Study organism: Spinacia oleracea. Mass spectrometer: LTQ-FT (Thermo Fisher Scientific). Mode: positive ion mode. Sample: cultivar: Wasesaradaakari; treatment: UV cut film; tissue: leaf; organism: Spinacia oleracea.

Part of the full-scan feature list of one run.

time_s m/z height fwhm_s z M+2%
2568 368.576 8.8e3 12 - -
2568 311.995 8.0e3 33 - -
2570 1185.844 2.0e4 15 1 38
2570 1037.062 1.6e4 13 2 -
2570 1360.870 1.3e4 10 1 -
2570 425.273 1.1e4 13 - -
2570 378.030 8.5e3 20 - -
2572 309.998 2.2e4 52 - -
2572 614.275 1.8e4 8 - -
2572 552.849 1.6e4 20 - -
2572 1389.850 1.4e4 10 1 61
2572 394.894 1.2e4 15 - -
2572 1062.570 1.1e4 15 1 -
2572 921.393 1.1e4 12 - -
2572 460.709 1.1e4 14 - -
2572 394.887 8.8e3 14 - -
2573 691.053 1.9e4 12 - -
2573 789.767 1.4e4 17 - -
2573 502.585 1.2e4 17 - -
2573 425.264 1.1e4 12 - -
2573 368.565 8.0e3 14 - -
2575 1105.717 9.0e3 9 - -
2577 1105.687 1.2e4 19 - -
2577 500.299 9.3e3 9 - -
2578 614.286 2.1e4 34 - -
2578 552.859 2.0e4 24 - -
2578 691.066 1.9e4 11 - -
2580 614.262 1.5e4 17 - -
2580 1105.651 1.0e4 7 - -
2580 1051.552 9.9e3 32 2 -
2580 509.288 8.3e3 17 - -
2580 460.700 8.2e3 12 - -
2582 465.262 2.5e4 29 - -
2582 1091.550 1.6e4 34 1 -
2582 425.280 1.3e4 34 - -
2582 394.902 1.2e4 25 - -
2582 502.602 1.1e4 15 - -
2584 308.001 2.0e4 10 - -
2584 394.907 1.4e4 29 - -
2584 965.539 8.6e3 19 1 -
